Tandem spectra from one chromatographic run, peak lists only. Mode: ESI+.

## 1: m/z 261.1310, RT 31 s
(119.0900 15); (134.9425 10); (178.9959 7); (189.9082 11); (238.9113 13); (244.1249 6); (245.0709 6); (259.2396 10); (261.1298 100)

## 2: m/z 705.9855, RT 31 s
(123.9935 4); (186.9910 5); (274.9318 4); (315.0294 4); (339.0499 5); (371.9818 5); (372.8368 5); (411.0465 5); (458.8791 6); (476.0004 4); (489.7135 4); (518.0148 4); (543.7148 5); (602.0152 28); (603.0388 8); (644.0078 100); (645.0004 12); (655.0160 4); (659.0093 5); (685.9738 5); (692.0103 5); (705.9897 64)

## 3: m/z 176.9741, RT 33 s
(84.9580 100); (102.9679 86); (115.9295 50); (119.0499 70); (124.0389 72); (125.0046 36); (125.9714 44); (129.9457 48); (135.9451 80); (136.9466 42); (140.9640 36); (145.9861 36); (146.9608 40); (148.9374 40); (148.9599 40); (158.9686 36); (159.9487 64); (166.9835 40); (170.9654 58)

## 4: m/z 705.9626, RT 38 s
(84.0785 4); (84.9118 6); (84.9579 3); (204.9865 3); (371.9614 3); (401.9684 3); (478.0064 4); (499.9845 3); (549.7717 3); (556.8719 3); (573.9608 5); (602.0238 7); (603.0284 6); (614.7118 3); (620.7140 3); (622.0486 6); (626.7167 3); (644.0092 100); (644.3901 3); (645.0084 20); (647.0409 4); (685.9689 7)

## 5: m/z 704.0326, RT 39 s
(245.9757 7); (271.1231 8); (275.0024 6); (402.8189 7); (414.9518 7); (435.9813 8); (448.7728 7); (496.7665 8); (518.0040 8); (540.0041 8); (561.6856 8); (573.6901 8); (582.0197 7); (602.0385 27); (622.0184 17); (643.9531 9); (644.0095 100); (644.9485 7); (645.0077 16); (677.9933 17); (688.0231 6); (701.0756 7)

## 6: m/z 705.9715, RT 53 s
(84.0810 5); (235.8054 6); (266.9232 6); (266.9973 6); (284.9850 5); (461.9857 6); (483.6884 6); (517.9899 5); (524.2682 6); (528.3645 8); (539.9312 6); (602.0324 21); (643.7639 5); (644.0122 100); (645.0170 10); (646.0220 6); (655.3530 5); (657.9727 5); (662.4316 5); (677.9745 6); (703.7606 4); (705.9811 67)

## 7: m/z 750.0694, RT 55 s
(125.0367 5); (126.0285 6); (129.0524 100); (130.0596 16); (287.9515 6); (292.7883 10); (334.8087 6); (350.8575 5); (413.9711 8); (519.9998 6); (522.0677 5); (582.0313 11); (597.1062 5); (622.0208 14); (644.0084 17); (645.0084 4); (645.0775 5); (705.9797 12); (706.9653 6); (727.9750 7)

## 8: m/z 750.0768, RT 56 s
(128.0749 8); (129.0231 10); (129.0514 100); (130.0527 11); (227.9351 8); (246.9232 6); (259.0029 4); (287.9455 4); (330.9989 7); (440.4487 7); (602.0193 6); (615.2313 4); (622.0252 22); (644.0217 10); (650.3421 6); (653.6926 5); (665.0532 6); (705.9745 17); (711.2108 5); (713.9781 6); (729.9482 5); (747.0040 5)

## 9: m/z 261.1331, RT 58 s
(101.0955 8); (102.8983 7); (216.0405 9); (217.0034 5); (227.0795 6); (233.9570 6); (239.0388 5); (259.1170 5); (261.1309 100)

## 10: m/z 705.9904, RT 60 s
(83.0254 9); (191.0567 7); (204.9735 7); (245.9378 10); (247.9281 8); (252.9219 8); (414.9734 8); (468.8479 8); (475.9899 11); (496.9973 9); (582.0200 17); (583.1191 7); (602.0197 41); (603.0218 10); (622.0261 16); (623.0196 7); (644.0159 81); (645.0174 23); (657.9737 7); (685.9605 9); (686.9681 8); (705.9823 100)

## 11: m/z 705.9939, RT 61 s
(297.9555 5); (317.9424 8); (331.3648 6); (347.0022 7); (425.2166 6); (435.9749 6); (442.1010 7); (455.9943 7); (501.9902 6); (602.0112 15); (603.0325 11); (617.9679 7); (619.9678 6); (624.6364 5); (641.8124 7); (643.9263 7); (644.0076 100); (645.0143 7); (646.0245 6); (646.1699 5); (657.1345 5); (705.9858 72)

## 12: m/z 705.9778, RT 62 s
(84.0813 4); (87.0850 4); (224.9316 4); (287.9535 5); (318.1883 5); (354.3550 6); (367.2655 6); (373.9719 5); (410.7592 6); (415.9771 4); (538.0084 5); (562.0038 4); (568.8896 6); (582.0106 6); (602.0170 19); (622.0353 8); (644.0133 100); (645.0214 5); (646.0149 6); (685.9723 7); (688.9846 7); (705.9821 96)

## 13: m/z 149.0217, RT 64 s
(84.9608 100); (86.9895 6); (102.9684 16); (120.9775 9); (125.0359 7); (130.9627 7); (131.9507 6); (136.9438 6); (149.0238 22)

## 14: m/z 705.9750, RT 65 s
(84.0808 8); (88.1122 4); (186.9731 5); (196.9931 6); (212.9140 5); (214.9980 6); (221.9360 6); (253.9150 7); (270.9183 5); (381.9509 7); (520.0050 4); (540.0184 6); (542.8441 4); (583.8961 6); (601.9818 5); (602.0242 26); (617.9504 6); (622.3822 5); (644.0091 100); (645.0174 12); (685.9432 11); (705.9795 72)

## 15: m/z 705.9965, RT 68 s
(165.0052 9); (246.9173 8); (247.9091 11); (247.9351 8); (256.8113 9); (274.9460 10); (352.9159 12); (393.0239 7); (395.9556 9); (517.8711 8); (528.7173 7); (579.9124 8); (583.0094 8); (601.5310 8); (602.0232 11); (617.9751 11); (622.0428 11); (644.0104 100); (645.0151 24); (659.0189 10); (662.7229 8); (666.9103 8)

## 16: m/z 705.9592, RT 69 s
(82.9423 6); (212.9204 9); (228.9767 6); (248.2455 6); (269.9334 7); (329.9582 8); (373.9697 8); (375.9655 8); (386.3135 7); (394.8710 8); (394.9674 5); (433.9841 8); (455.9851 9); (476.9729 6); (518.0043 11); (553.9633 6); (582.0176 10); (602.0333 26); (603.0237 11); (624.0271 6); (644.0146 100); (645.9261 6)

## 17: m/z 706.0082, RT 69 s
(84.9109 3); (84.9609 4); (191.9617 4); (306.3694 3); (390.8292 3); (483.8201 3); (500.0046 3); (516.6978 3); (521.9839 3); (571.7747 3); (582.0096 3); (596.7500 4); (602.0173 11); (603.0252 5); (606.7635 4); (622.0370 4); (633.8940 3); (643.8094 3); (644.0111 100); (645.0164 14); (646.0057 5); (685.9839 4)

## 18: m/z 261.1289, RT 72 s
(84.9584 12); (199.1701 3); (205.0361 3); (215.0822 4); (261.1310 100)

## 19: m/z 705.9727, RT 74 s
(80.9461 5); (106.0841 5); (129.0500 7); (204.9523 5); (263.0365 6); (270.9229 6); (363.4460 5); (372.9822 6); (436.0051 7); (476.9312 6); (485.9744 6); (522.8417 6); (582.0156 7); (601.3937 8); (602.0267 23); (615.0521 5); (622.0289 7); (644.0125 100); (645.0070 22); (655.4981 6); (697.4628 6); (703.9836 8)

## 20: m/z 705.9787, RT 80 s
(88.1134 6); (225.9138 5); (247.8994 4); (248.9077 4); (277.9289 4); (288.9425 4); (393.9748 4); (433.9297 4); (446.8615 4); (455.9906 5); (524.9908 4); (538.2830 5); (542.0004 6); (570.8118 5); (582.0121 4); (602.0225 19); (644.0093 100); (644.1833 4); (645.0233 11); (658.9626 4); (686.9832 4); (705.9822 43)

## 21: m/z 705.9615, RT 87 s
(84.0802 8); (84.9607 6); (135.0021 6); (248.9792 6); (265.9483 6); (271.9064 5); (296.9387 5); (307.9572 7); (339.8715 6); (353.9523 7); (450.7698 6); (516.4255 6); (582.0149 10); (602.0229 38); (602.8120 6); (619.9496 5); (644.0117 100); (645.0203 20); (646.0168 7); (650.5104 6); (665.9647 5); (686.0150 9)

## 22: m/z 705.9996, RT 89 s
(194.9234 10); (243.9323 9); (268.9237 8); (269.9359 7); (285.9541 9); (307.9594 8); (323.9608 16); (352.9500 8); (462.7953 7); (479.9247 9); (491.9402 9); (538.0261 9); (567.9310 8); (594.5104 9); (602.0270 23); (618.0250 7); (622.0222 9); (623.0204 7); (644.0125 100); (645.0118 17); (646.0483 7); (685.9741 12)

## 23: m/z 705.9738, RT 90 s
(212.9210 3); (225.9690 4); (246.9190 5); (286.8884 3); (333.9679 3); (339.8554 4); (373.9502 5); (413.0618 4); (435.9753 3); (439.7564 3); (454.8300 3); (457.9890 3); (489.8088 4); (534.8657 3); (538.0363 3); (582.0234 3); (602.0213 20); (603.0505 5); (612.2959 3); (644.0109 100); (645.0161 11); (705.9789 51)

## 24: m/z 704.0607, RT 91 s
(119.0717 9); (193.9170 7); (241.9457 5); (245.0321 8); (283.8558 5); (393.9664 6); (395.9655 6); (397.7139 8); (416.9790 6); (553.6793 7); (567.0811 6); (574.8752 6); (602.0211 26); (604.6432 6); (623.3366 6); (643.0300 7); (644.0035 100); (645.0016 18); (645.0469 10); (645.9786 7); (685.9599 5); (686.4295 8)

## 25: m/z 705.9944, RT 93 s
(83.0223 6); (84.9615 4); (85.0762 5); (88.1148 6); (228.9862 4); (230.9261 5); (309.9466 7); (438.8368 8); (448.2338 4); (477.9719 5); (499.5721 5); (511.8943 5); (518.7662 5); (519.9936 6); (602.0161 19); (603.0581 4); (607.7855 6); (622.0219 13); (644.0150 100); (645.0199 21); (646.0099 4); (704.0344 8)

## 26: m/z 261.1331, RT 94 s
(135.0797 62); (169.0435 51); (199.1897 100); (214.9194 49); (218.0247 85); (250.9366 41)

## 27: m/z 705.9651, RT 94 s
(84.9612 6); (88.1112 8); (264.9354 6); (265.1307 6); (269.9347 6); (332.0141 6); (350.9654 7); (396.9237 6); (407.3913 11); (450.7142 9); (453.1123 6); (495.0090 7); (517.9976 8); (542.0139 7); (562.0026 7); (602.0225 22); (622.0227 10); (622.8708 9); (644.0151 100); (644.9864 6); (645.0219 9); (657.9568 6)

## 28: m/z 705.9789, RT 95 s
(84.0810 7); (84.9069 6); (236.9769 10); (250.9765 8); (269.9307 8); (312.9265 8); (393.9681 15); (515.9421 8); (517.9984 9); (522.9808 8); (525.4965 7); (538.3268 7); (548.9476 10); (574.0009 7); (582.0200 22); (602.0379 33); (610.6779 7); (644.0128 100); (645.0110 25); (685.9688 10); (686.9778 7); (705.9794 77)

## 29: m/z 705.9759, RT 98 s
(185.9490 4); (244.9553 7); (245.9333 5); (247.9288 5); (263.9444 4); (311.9531 5); (316.9396 5); (331.0044 4); (512.8171 5); (573.3251 8); (602.0308 21); (643.9589 8); (644.0085 100); (645.0129 20); (645.0649 7); (650.6452 6); (652.7861 6); (660.9343 7); (677.9881 8); (685.9683 18); (686.8898 5); (705.9857 67)

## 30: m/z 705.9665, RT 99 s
(90.9763 5); (267.9493 6); (292.8544 5); (331.9492 4); (398.0414 4); (410.8298 6); (511.9587 4); (521.0067 5); (539.9946 6); (558.2101 5); (567.3130 8); (581.9891 6); (582.0334 6); (589.8040 4); (602.0211 18); (603.0528 8); (622.0230 6); (644.0090 100); (645.0228 10); (646.0587 6); (667.9944 5); (685.9648 6)

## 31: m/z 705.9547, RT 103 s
(83.0188 4); (84.0802 5); (87.0875 6); (250.9135 4); (264.9331 5); (448.1528 4); (490.8578 4); (518.0103 4); (539.9971 7); (582.0063 4); (590.7083 4); (602.0259 15); (602.7904 5); (622.0218 11); (641.0110 6); (643.6662 4); (643.9116 4); (644.0084 100); (645.0106 27); (646.0009 5); (690.9960 4); (704.0040 4)

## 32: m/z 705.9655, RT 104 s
(84.9139 3); (84.9579 3); (290.9199 3); (350.9159 3); (353.0473 3); (394.9575 3); (429.9255 4); (466.7469 4); (478.9803 2); (540.0089 4); (551.8663 3); (585.0442 2); (602.0375 7); (603.0338 6); (612.0077 4); (634.9476 3); (640.0260 3); (643.8591 3); (644.0089 100); (645.0063 11); (659.9786 3); (677.9849 5)

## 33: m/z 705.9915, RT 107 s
(125.9900 10); (208.2376 10); (227.9557 12); (331.9515 13); (518.0015 9); (520.6892 6); (542.0006 8); (561.9920 5); (582.0180 21); (602.0488 23); (603.0378 8); (643.8224 6); (644.0090 84); (645.0191 29); (652.9333 6); (667.8291 8); (673.2249 7); (677.9998 10); (679.9086 7); (685.9814 11); (703.9847 7); (705.9819 100)

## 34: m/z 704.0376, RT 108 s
(84.9584 7); (125.9927 8); (171.9610 6); (307.9543 6); (309.9244 6); (334.9689 6); (393.9691 10); (428.9355 7); (461.2608 6); (473.8504 9); (490.1444 10); (500.7393 9); (540.0023 9); (582.0252 6); (602.0223 18); (603.0021 11); (603.0388 16); (617.9756 6); (638.8425 6); (644.0102 100); (645.0151 12); (685.9828 9)

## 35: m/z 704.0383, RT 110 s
(80.9480 17); (84.0768 9); (248.9767 8); (285.9237 5); (302.9434 6); (489.8884 7); (528.8796 10); (533.9449 6); (535.8023 9); (556.7347 6); (556.8524 6); (562.0035 6); (602.0226 29); (603.0194 7); (619.9775 5); (622.0261 10); (644.0099 100); (644.9462 7); (645.0322 10); (646.0192 6); (655.9937 5); (683.9933 5)

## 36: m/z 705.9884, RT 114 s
(84.9100 4); (225.9958 6); (226.9154 6); (245.9763 6); (329.9564 4); (369.8141 4); (371.9643 4); (373.9760 7); (393.9725 4); (396.9724 6); (409.0058 7); (423.8399 5); (428.7332 4); (582.0295 4); (602.0259 15); (603.0132 9); (611.2809 5); (622.0334 7); (644.0129 100); (645.0208 8); (662.8787 5); (688.0298 7)

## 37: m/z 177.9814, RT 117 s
(84.9585 23); (86.9623 17); (91.0538 27); (105.9267 17); (109.0640 25); (114.9694 22); (115.9800 15); (119.0480 100); (128.9495 33); (130.9440 15); (130.9984 25); (132.9730 23); (143.0268 31); (159.9464 15); (166.9840 24)

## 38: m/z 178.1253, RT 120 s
(95.0524 47); (118.9170 33); (119.0485 100); (130.9908 32); (133.0865 24); (149.1312 42); (154.9642 38); (172.9587 30); (175.9866 44)

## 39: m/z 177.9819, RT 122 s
(91.0600 43); (114.9715 23); (116.9742 26); (118.9170 33); (119.0475 100); (120.0582 41); (132.0968 27); (135.9472 52); (146.9538 22); (148.9913 24); (150.0132 22); (158.9498 26); (161.1264 26)

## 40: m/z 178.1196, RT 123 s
(84.9598 5); (91.0517 4); (92.0571 4); (107.9472 5); (118.9186 5); (119.0487 16); (120.9827 4); (128.9476 4); (130.9651 4); (140.9583 6); (146.9593 4); (152.0267 5); (153.9485 6); (154.9315 5); (155.9720 5); (158.9592 5); (159.9678 3); (166.1996 5); (166.9513 5); (167.0245 3); (174.9429 4); (178.1214 100)

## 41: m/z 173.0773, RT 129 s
(87.0401 5); (90.9045 11); (116.0482 8); (130.9684 9); (131.9539 5); (132.0000 8); (147.0695 8); (149.9610 8); (155.9720 18); (173.0792 100)

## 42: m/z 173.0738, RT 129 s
(81.0666 19); (84.9504 34); (87.0430 23); (102.9698 31); (113.9373 28); (133.9291 34); (149.9545 28); (150.0143 100); (154.9635 29); (155.9688 20)

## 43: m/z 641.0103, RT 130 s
(203.9971 43); (292.9170 33); (309.9530 29); (331.9553 30); (353.9487 36); (358.9024 37); (383.7816 29); (393.9664 34); (402.2203 34); (409.9884 28); (415.0674 29); (428.7308 26); (459.9762 30); (508.9923 29); (523.5936 36); (547.8367 29); (562.0054 26); (582.0105 43); (602.0178 100); (602.9110 34); (620.9613 31); (641.0081 69)

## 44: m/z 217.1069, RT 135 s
(88.9967 8); (144.0925 8); (152.9532 6); (176.9369 8); (176.9666 6); (179.2107 5); (183.0134 5); (195.9888 6); (211.9399 9); (217.1038 100)

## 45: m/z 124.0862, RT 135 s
(84.9610 7); (89.0624 7); (99.9434 7); (124.0869 100)

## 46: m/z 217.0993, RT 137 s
(151.9380 62); (172.9516 55); (194.9429 43); (202.0786 43); (212.9589 100)

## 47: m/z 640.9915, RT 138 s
(97.9939 22); (193.9577 18); (204.9764 15); (246.9221 18); (270.8832 17); (331.8949 15); (373.9563 18); (394.9167 22); (500.0014 19); (501.9618 15); (515.9156 18); (523.1246 16); (537.9943 20); (541.9916 15); (548.9641 20); (560.8428 25); (562.0121 25); (574.3245 17); (597.9549 17); (602.0229 100); (603.0143 19); (622.0245 25)

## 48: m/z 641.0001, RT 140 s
(152.0570 15); (194.9892 16); (207.9517 16); (259.9435 16); (275.1087 15); (288.9277 23); (290.9227 19); (321.9982 17); (328.0045 23); (344.9971 14); (352.3439 18); (370.9692 19); (388.7848 16); (419.0407 15); (440.7433 23); (535.5566 20); (577.9500 21); (594.6841 17); (602.0163 65); (620.0022 15); (622.0502 18); (641.0046 100)

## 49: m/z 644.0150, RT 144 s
(142.0668 5); (202.9715 4); (263.9528 4); (291.9403 5); (341.0558 7); (373.9699 4); (393.8788 6); (468.0307 5); (468.9462 5); (487.9623 4); (489.8629 5); (495.9561 5); (517.1325 5); (540.8632 6); (542.0499 7); (562.8256 4); (600.8753 6); (601.9525 9); (602.0220 21); (620.4433 8); (641.0000 16); (644.0093 100)

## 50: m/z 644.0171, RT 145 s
(142.0953 3); (189.0038 3); (227.0992 3); (231.0600 3); (285.9526 3); (288.6853 4); (296.9849 4); (364.0154 3); (373.9638 3); (378.9536 3); (387.4259 3); (479.0096 3); (523.5196 4); (532.7618 3); (549.9401 3); (602.0234 13); (637.9717 3); (641.0032 17); (641.4984 16); (641.7390 3); (641.9892 3); (644.0117 100)

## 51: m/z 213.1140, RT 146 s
(121.0640 6); (145.9936 6); (154.1194 5); (160.0313 9); (161.9717 6); (167.0185 6); (172.0905 5); (173.0961 4); (182.9116 6); (186.0073 4); (190.9600 5); (195.1217 15); (197.1096 7); (213.1105 100)

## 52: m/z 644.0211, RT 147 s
(101.0612 8); (133.0409 5); (189.9584 7); (289.9528 8); (305.9488 5); (313.9976 7); (347.6889 7); (493.9352 6); (504.9087 5); (522.0115 5); (526.2091 6); (529.7098 5); (538.0081 6); (563.7815 5); (582.0013 5); (593.1146 7); (602.0159 13); (603.0300 6); (636.9128 5); (641.0054 26); (641.4995 7); (644.0123 100)

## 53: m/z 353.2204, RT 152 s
(124.0848 29); (148.0853 21); (175.0073 13); (196.9003 9); (205.0641 8); (216.0452 8); (230.1391 100); (253.0904 9); (256.8649 8); (264.8933 11); (269.8900 8); (270.0008 7); (273.9128 18); (275.0862 11); (288.9582 9); (293.0397 8); (307.9468 9); (311.1533 8); (330.8939 9); (338.0411 10); (350.0133 14); (351.2487 13)

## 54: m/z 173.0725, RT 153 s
(84.9582 39); (88.0133 43); (104.0071 43); (116.0719 41); (122.0177 34); (125.9600 48); (130.0619 100); (142.9772 46); (149.9400 39); (150.0115 84); (153.0315 48)

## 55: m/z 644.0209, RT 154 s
(187.9395 34); (223.8129 16); (269.9692 25); (286.9310 16); (300.9568 17); (332.0204 16); (379.9708 22); (395.9688 19); (427.1107 19); (430.9157 18); (441.6531 40); (448.9334 19); (461.1305 25); (467.0757 19); (507.9207 19); (554.8699 26); (565.2338 21); (582.0231 45); (584.7969 18); (602.0213 100); (641.0082 57); (641.9937 19)

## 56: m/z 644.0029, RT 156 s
(254.9284 4); (287.9435 4); (307.9560 4); (316.9967 4); (329.4080 4); (417.0332 4); (418.8019 4); (419.8947 6); (437.9785 4); (448.3654 5); (462.8015 6); (486.1515 4); (506.0969 5); (602.0184 19); (621.7517 5); (625.1575 5); (627.8494 5); (640.9441 10); (640.9886 15); (641.4921 4); (641.9993 9); (644.0095 100)

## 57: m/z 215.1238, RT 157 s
(110.0689 8); (141.0691 7); (142.9877 11); (149.9376 7); (167.0764 8); (169.0793 7); (172.0720 7); (172.9547 11); (181.8511 5); (183.0750 7); (196.2171 15); (199.0898 6); (201.1020 9); (205.0371 9); (215.1212 100)

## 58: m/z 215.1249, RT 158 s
(77.0395 6); (96.9341 7); (123.1125 7); (124.0884 5); (156.0793 4); (171.1530 6); (179.9753 5); (197.1083 8); (203.9852 8); (213.1066 5); (215.1228 100)

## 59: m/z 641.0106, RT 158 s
(114.0222 30); (128.9537 34); (240.9998 25); (247.9311 27); (262.8931 30); (291.0644 20); (325.0330 40); (336.9001 39); (353.0144 20); (393.9299 30); (437.3278 27); (455.7627 27); (460.8419 25); (472.5055 49); (504.0225 27); (517.1494 36); (551.8397 23); (592.6797 35); (602.0225 100); (617.9778 25); (619.4332 34); (622.0403 27)

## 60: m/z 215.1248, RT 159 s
(131.9317 4); (133.1011 3); (149.9940 4); (155.0750 4); (158.0286 5); (167.2182 7); (174.9571 4); (176.0406 9); (189.0183 6); (215.1265 100)

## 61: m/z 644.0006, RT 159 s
(164.9547 27); (199.0759 25); (253.0243 39); (289.9472 28); (353.8555 26); (367.2734 29); (410.9161 25); (411.4437 27); (424.2452 26); (454.1927 41); (455.9843 25); (492.8932 25); (495.0174 25); (497.1019 32); (565.7337 26); (590.2961 27); (597.0097 35); (602.0230 57); (622.0352 39); (641.0204 100); (641.2488 36); (641.4908 45)

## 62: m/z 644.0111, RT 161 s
(185.9281 5); (254.9122 7); (270.9257 5); (285.9528 5); (327.0149 5); (349.0468 5); (393.9379 6); (404.9788 5); (459.9680 7); (483.8820 6); (494.8419 5); (495.3770 9); (528.8986 5); (531.9541 5); (550.3922 6); (574.5894 8); (596.9000 6); (602.0212 10); (622.0364 10); (637.9653 5); (641.0019 36); (644.0134 100)

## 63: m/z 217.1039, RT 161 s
(95.0829 4); (143.0134 6); (151.0711 7); (168.0641 4); (168.9720 6); (192.9484 7); (195.0315 5); (217.1048 100)

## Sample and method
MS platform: maXis
Study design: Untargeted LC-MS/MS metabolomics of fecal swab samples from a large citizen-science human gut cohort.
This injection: run type: blank
Project: AmericanGut3K dataset
Repository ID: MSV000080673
